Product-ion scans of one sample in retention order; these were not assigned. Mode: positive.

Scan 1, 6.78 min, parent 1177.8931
strong (>30%): 357.2788
medium (5-30%): 339.2682 358.2820 375.2896 785.5925
weak (<5%): 376.2926 786.5957

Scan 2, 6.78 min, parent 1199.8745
strong (>30%): 415.2820
medium (5-30%): 416.2856 433.2930 807.5735 808.5777
weak (<5%): 417.2882

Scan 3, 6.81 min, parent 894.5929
strong (>30%): 361.2743 502.2928
medium (5-30%): 173.0237 203.1794 216.0641 269.2279 287.2358 330.2798 362.2779 484.2823 485.2781 501.3549 502.3622 503.2944
weak (<5%): 133.1037 189.1668 198.0524 331.2815 357.2810 363.2800 500.2686 504.2973

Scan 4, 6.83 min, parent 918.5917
strong (>30%): 385.2716 526.2896 527.3011
medium (5-30%): 173.0244 173.1247 184.0736 201.1298 216.0605 313.2802 354.2813 361.2714 386.2834 387.2828 439.2662 449.2507 481.2206 502.2888 508.2861 509.2827 524.2718 525.2496 525.3204

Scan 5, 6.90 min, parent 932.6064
strong (>30%): 483.2479 542.3214
medium (5-30%): 104.1077 484.2477 543.3253
weak (<5%): 371.1373 544.3263

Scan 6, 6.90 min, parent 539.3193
strong (>30%): 104.1072 483.2482
medium (5-30%): 146.9826 184.0721 337.2070 337.2741 473.1985 484.2506 502.3301
weak (<5%): 240.1023 319.1924 474.1986 503.3363

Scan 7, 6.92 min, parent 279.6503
strong (>30%): 104.1079 136.9321 184.0736 216.9801
medium (5-30%): 86.0965 112.9920 118.9214 125.0005 131.0022 135.9261 149.0140 154.9423 162.9477 172.9517 180.9565 185.0746 190.9630 192.9563 198.9669 210.9674 228.9785 240.0983

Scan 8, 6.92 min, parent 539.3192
strong (>30%): 104.1079 483.2480
medium (5-30%): 146.9824 184.0735 337.2037 337.2720 473.1959 484.2509 502.3288
weak (<5%): 86.0972 240.1033 319.1946 439.2233 474.1991

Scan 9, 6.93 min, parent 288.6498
strong (>30%): 104.1088 125.0001 184.0734 214.9407 237.9920 256.0026
medium (5-30%): 91.0561 102.0922 140.9836 151.0063 153.9931 170.9157 181.0246 188.9253 190.9615 231.9297 240.1025 252.9542 256.0978 258.0028 272.9863 274.0124

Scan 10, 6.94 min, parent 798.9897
strong (>30%): 104.1065 184.0726 483.2472
medium (5-30%): 146.9832 337.2736 487.3431 502.2866 502.3293 503.3161 520.3344 521.3367 542.3242 579.1682 798.9811
weak (<5%): 473.1967 485.2507 490.9627 514.1445 539.3184 542.2407 558.3072 565.8562

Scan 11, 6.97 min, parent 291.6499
strong (>30%): 104.1064 184.0729 216.9769
medium (5-30%): 86.1003 91.0529 112.9909 125.0002 131.0021 136.9290 149.0119 154.9435 162.9479 166.0645 172.9521 180.9546 181.0312 190.9637 192.9539 198.9669 210.9702 228.9768 258.0457

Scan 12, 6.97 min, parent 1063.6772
strong (>30%): 104.1069 184.0732 520.3365 544.3392
medium (5-30%): 483.2429 521.3380 526.3259 542.3206 545.3420 546.3392 566.3212 1063.6665
weak (<5%): 185.0788 502.3238 507.2608 522.3405 543.3210 567.3235

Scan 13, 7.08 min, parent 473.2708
strong (>30%): 308.9438 313.2729 433.2318 449.1963
medium (5-30%): 109.1001 135.1197 165.0916 190.9583 195.0011 201.1626 210.9639 228.9777 270.9281 290.9339 313.2068 346.9650 353.2635 364.9724 415.2128 431.1822 450.2115 467.2036

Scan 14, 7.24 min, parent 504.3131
strong (>30%): 104.1076 132.1007
medium (5-30%): 171.1190 184.0732 332.2958 339.2845 363.2865 365.2993 462.4200 501.3535 502.3278
weak (<5%): 104.0849 120.9649 149.1041 153.0770 163.0786 203.1878 209.1530 211.1505 235.1637 239.1279 405.2023

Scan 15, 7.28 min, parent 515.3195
strong (>30%): 104.1069 313.2715 459.2450
medium (5-30%): 146.9821 184.0726 460.2502 478.3281
weak (<5%): 86.0970 216.9784 240.0973 314.2729 449.1909 478.2599 479.3282

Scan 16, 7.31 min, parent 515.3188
strong (>30%): 104.1069 313.2716 459.2451
medium (5-30%): 146.9814 184.0722 216.9778 478.3263
weak (<5%): 162.9464 198.9675 240.0980 449.1943 460.2511 479.3281

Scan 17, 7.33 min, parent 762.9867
strong (>30%): 104.1068 459.2456
medium (5-30%): 105.1102 184.0720 313.2706 460.2483 478.3240 496.3356 515.3130 518.3185
weak (<5%): 86.0978 146.9806 240.1011 479.3320 510.3524 519.3192 555.1747

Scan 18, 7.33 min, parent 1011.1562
strong (>30%): 104.1070 459.2460 518.3192
medium (5-30%): 460.2496 496.3353 519.3203
weak (<5%): 184.0717 510.3530

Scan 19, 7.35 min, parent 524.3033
strong (>30%): 104.1060 184.0724 478.3255
medium (5-30%): 95.0863 124.9994 185.0756 240.0986 252.9542 254.9543 256.0037 256.9446 258.0038 282.0051 313.2725 314.0283 339.2852 375.9924 479.3248 494.2301 496.2317 496.3417 511.2278

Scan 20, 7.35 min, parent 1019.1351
strong (>30%): 104.1080 184.0725 496.3366 497.3388
medium (5-30%): 378.9868 459.2457 460.2472 478.3273 518.3211 519.3265 520.3278 673.2352 991.6608
weak (<5%): 105.1109 461.2463 479.3228 498.3460 521.3315 552.2606 674.2454 992.6646

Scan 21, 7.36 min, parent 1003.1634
strong (>30%): 104.1068 184.0719 459.2449 496.3370 518.3192 519.3228
medium (5-30%): 185.0756 460.2439 478.3225 497.3371
weak (<5%): 105.1091 251.0941 258.1075 498.3278 506.4052 518.2154 520.3295 992.6627

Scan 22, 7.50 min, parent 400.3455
strong (>30%): 85.0296 144.1004
medium (5-30%): 95.0829 107.0873 115.9637 117.9607 119.9521 133.9708 147.1197 148.9602 159.1184 201.1608 213.1637 239.2359 257.2487 269.9348 275.2315 339.2159 341.2670 373.9621 383.2976 383.3320

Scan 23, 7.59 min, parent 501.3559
strong (>30%): 501.3527
medium (5-30%): 337.2725 338.2821 499.3481 499.3699
weak (<5%): 104.1110 137.0699 149.0412 159.1129 184.0678 185.0777 231.0603 255.0203 336.2625 339.2500 359.1745 459.2363 481.3209 498.3369

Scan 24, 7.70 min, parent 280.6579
strong (>30%): 104.1066 112.9913 172.9520 184.0725 216.9799
medium (5-30%): 86.0937 98.9825 102.9235 118.9211 124.9997 136.9302 149.0123 154.9421 162.9480 163.0208 180.9579 185.0728 190.9628 192.9544 198.9650 210.9687 228.9776

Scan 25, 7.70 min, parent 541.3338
strong (>30%): 104.1074 485.2632
medium (5-30%): 146.9816 165.0905 184.0738 339.2890 475.2142 486.2651 504.3441
weak (<5%): 86.0994 105.1096 216.9752 240.0994 339.2224 476.2198

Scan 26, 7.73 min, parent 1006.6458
strong (>30%): 104.1074 184.0737 522.3539 523.3572 544.3348
medium (5-30%): 485.2623 504.3461 524.3478 545.3416
weak (<5%): 185.0791 482.3585 486.2628

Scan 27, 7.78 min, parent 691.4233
strong (>30%): 257.1510 357.2052
medium (5-30%): 104.1088 123.0381 157.1020 184.0714 217.1577 258.1530 259.1579 355.1858 358.2018 394.2958 540.0021 602.0253 649.9902

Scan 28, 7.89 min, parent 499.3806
strong (>30%): 184.0733 337.2748 499.3743
medium (5-30%): 104.1059 149.0647 165.0891 185.0750 272.2152 298.1093 329.0254 338.2769 385.3047 410.3107 415.3154 469.3638 470.3612 496.3412 497.3571
weak (<5%): 85.0680 186.0758 201.1383 233.9565

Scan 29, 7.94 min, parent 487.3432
strong (>30%): 487.3410
medium (5-30%): 147.1196 166.0852 313.2737 337.2755 338.2715 485.3297
weak (<5%): 116.0715 168.0996 176.9162 181.1002 184.0728 189.0066 342.8149 419.0818

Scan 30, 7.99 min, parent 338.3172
strong (>30%): 268.2993 338.3159
medium (5-30%): 254.2876 269.3047

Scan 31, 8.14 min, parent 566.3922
strong (>30%): 165.0910
medium (5-30%): 166.0949 205.1225 427.3565
weak (<5%): 191.1087 428.3605

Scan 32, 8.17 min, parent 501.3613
strong (>30%): 482.3369 483.3421 499.3454 499.3747
medium (5-30%): 82.0706 127.0720 175.0833 328.1266

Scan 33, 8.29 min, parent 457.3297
strong (>30%): 149.0952 455.3119
medium (5-30%): 104.0650 135.1213 137.0523 146.0947 147.1188 149.1328 150.0935 159.1186 165.0896 177.1280 197.1313 203.1046 205.1225 205.1600 321.2745 457.3322
weak (<5%): 121.0995 161.1388 177.1716 408.2933

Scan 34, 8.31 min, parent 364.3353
strong (>30%): 211.1466 275.1538 294.3154 364.3307
medium (5-30%): 145.0997 155.0873 169.0997 170.1086 171.1176 183.1200 184.1221 196.1252 197.1284 237.1604 239.1309 252.1872 253.1935 257.1454 283.2406 284.2502 295.3180 309.2610

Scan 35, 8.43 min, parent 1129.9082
strong (>30%): 359.2938
medium (5-30%): 149.1327 177.1652 223.1666 249.1876 323.2739 341.2847 342.2857 360.2967 361.2983
weak (<5%): 135.1183 163.1478 191.1803 195.1373 203.1803 209.1531 250.1882 359.2367 377.3033

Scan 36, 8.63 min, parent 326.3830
strong (>30%): 186.2203
medium (5-30%): 185.2055 187.2242 265.2489
weak (<5%): 111.0425 201.8615 225.8945

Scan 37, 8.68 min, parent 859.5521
strong (>30%): 239.0898 267.0758 301.1417 335.1904 533.2632 622.0345

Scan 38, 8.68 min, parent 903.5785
strong (>30%): 903.5655
weak (<5%): 165.1031 247.2087 501.3867

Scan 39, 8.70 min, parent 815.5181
strong (>30%): 815.5110
weak (<5%): 126.0967 184.0703 195.0992 233.1197 287.1331 441.2063 459.2193 477.2223 517.2863 533.2615 534.2548 813.5090

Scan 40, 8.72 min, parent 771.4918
strong (>30%): 771.4862
medium (5-30%): 184.0683
weak (<5%): 127.0680 378.1598

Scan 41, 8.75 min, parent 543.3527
strong (>30%): 104.1077 487.2793
medium (5-30%): 146.9815 184.0722 341.3025 477.2331 488.2800 506.3604 507.3673
weak (<5%): 198.9721 216.9757 240.0972 322.9637 364.0277 465.2306 506.2948

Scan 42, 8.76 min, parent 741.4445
strong (>30%): 741.4395
weak (<5%): 104.1065 184.0699 205.0303 205.0902 221.1339 301.1592 319.2175 322.2392 323.2543 413.3044 434.2136 443.3541 506.3670 524.3840 683.4320 684.4443

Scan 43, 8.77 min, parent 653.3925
strong (>30%): 653.3860
weak (<5%): 104.1103 121.1029 147.1151 184.0711 316.1823 329.9656 337.1418 506.3944 524.3602 567.2715 593.8550 595.3901 596.3908 615.2837

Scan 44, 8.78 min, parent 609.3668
strong (>30%): 609.3622
medium (5-30%): 551.3561
weak (<5%): 104.1053 105.0751 140.0823 184.0767 185.0728 199.9665 208.0723 209.1157 229.1095 232.0549 262.9389 291.1694 302.1201 313.1565 331.0674 345.1478 349.1269 353.1791 523.2517 552.3594

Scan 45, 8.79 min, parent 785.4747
strong (>30%): 785.4656
medium (5-30%): 184.0728
weak (<5%): 104.1046 105.1071 185.0747 186.0818 353.2682 490.3340 543.8370 727.4499

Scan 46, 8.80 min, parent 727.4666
strong (>30%): 727.4596
weak (<5%): 104.1078 184.0746 215.0845 413.2170 436.1308 524.3641 539.2804 655.3747

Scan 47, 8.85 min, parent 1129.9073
strong (>30%): 359.2940
medium (5-30%): 341.2839 360.2975
weak (<5%): 195.1377 249.1851 323.2730 342.2871

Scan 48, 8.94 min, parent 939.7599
strong (>30%): 357.2313 639.4871 640.4913
medium (5-30%): 339.2201 358.2343 375.2411 641.4931
weak (<5%): 340.2244

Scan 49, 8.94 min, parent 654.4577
strong (>30%): 336.1754 337.1801 355.1919
medium (5-30%): 185.0093 189.0063 203.0216 215.0586 252.0784 259.0615 269.0841 270.0914 271.0854 299.1157 334.1646 335.1730 338.1852 339.1828 353.1950 354.1887 356.1950 357.1916 368.1665

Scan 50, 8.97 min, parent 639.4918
strong (>30%): 339.2208 357.2314
medium (5-30%): 321.2111 340.2233 358.2340 375.2413 639.4866
weak (<5%): 322.2106 323.2556 376.2433

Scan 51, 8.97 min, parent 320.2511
strong (>30%): 88.0759 93.0738 105.0018 107.0816 110.9994 125.0942 149.1332 165.0510 177.1666 179.1473 245.1048 246.1063 287.1421

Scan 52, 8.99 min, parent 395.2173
strong (>30%): 259.0635
medium (5-30%): 107.0860 129.9703 156.9751 162.9688 169.0132 174.9901 181.0521 185.0094 189.0042 199.0249 229.0448 239.0324 241.0515 257.0424 257.0715 284.0855 335.1691 336.1813 339.2196 355.1895 380.3321

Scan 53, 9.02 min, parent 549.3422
strong (>30%): 257.1655
medium (5-30%): 113.1023 117.0545 180.1033 184.0725 186.9616 229.1694 237.1112 255.1435 258.1669 287.1232 422.2483 423.2442
weak (<5%): 81.0721 222.1409 243.1034 245.1547 251.1595 257.1109 289.2055

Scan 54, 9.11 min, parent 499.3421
strong (>30%): 335.2570 499.3361
medium (5-30%): 160.0778 161.0783 184.0750 187.0744 203.1787 336.2599 433.2617 481.3267 482.3364
weak (<5%): 119.0841 173.1413 177.0863 189.9935 219.1394 317.2470 416.2546 451.2841 497.2838 497.3434 497.3887

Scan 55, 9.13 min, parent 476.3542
strong (>30%): 165.0910
medium (5-30%): 164.0825 166.0953 205.1221 440.3281 458.3372
weak (<5%): 137.0956 441.3315 459.3433

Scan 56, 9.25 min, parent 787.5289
strong (>30%): 184.0734 431.2486 449.2571 450.2611 787.5178
medium (5-30%): 185.0762 397.2714 411.2197 411.2511 413.2407 414.2312 432.2493 433.2552 451.2557 785.4881
weak (<5%): 165.0925 339.2240 373.2307 415.1675 431.2065 453.2457 486.2647

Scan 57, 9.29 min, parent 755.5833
strong (>30%): 321.2389 457.3275
medium (5-30%): 322.2446 456.3172 458.3328
weak (<5%): 455.3145 459.3427

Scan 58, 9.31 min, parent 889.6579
strong (>30%): 455.3121 457.3286 458.3341
medium (5-30%): 456.3171

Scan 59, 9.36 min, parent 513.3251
strong (>30%): 341.3053
medium (5-30%): 95.0872 98.9889 104.1084 109.1003 155.0094 173.0189 184.0731 256.2680 342.3106
weak (<5%): 123.0375 123.1187 125.0019 185.0751 203.1830 214.9301 237.9465 247.0577 285.2812 355.2185

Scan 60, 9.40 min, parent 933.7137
strong (>30%): 355.2155 635.4556 636.4586
medium (5-30%): 337.2048 356.2189 373.2260 637.4615

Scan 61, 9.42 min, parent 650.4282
strong (>30%): 371.1879 373.1880
medium (5-30%): 215.0573 271.0849 273.0787 295.0984 299.1142 309.1131 332.1432 334.1596 350.1552 351.1589 352.1737 353.1758 355.1772 366.1463 369.1902 370.1911 372.1904 384.1596 650.4225
weak (<5%): 284.0929

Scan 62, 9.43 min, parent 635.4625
strong (>30%): 355.2153
medium (5-30%): 184.0743 337.2050 356.2176 373.2261 374.2310 378.2302 635.4534
weak (<5%): 321.2388 338.2058

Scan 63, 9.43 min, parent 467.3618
strong (>30%): 355.2151
medium (5-30%): 165.0909 166.0945 337.2059 338.2137 356.2194 373.2252
weak (<5%): 141.1265 253.2526 357.2175 374.2307 378.2303

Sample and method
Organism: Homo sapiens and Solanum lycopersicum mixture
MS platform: maXis
Serum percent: 50
Material: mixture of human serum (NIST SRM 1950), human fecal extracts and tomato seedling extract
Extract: 70/30 methanol/water, SPE Oasis HLB
Data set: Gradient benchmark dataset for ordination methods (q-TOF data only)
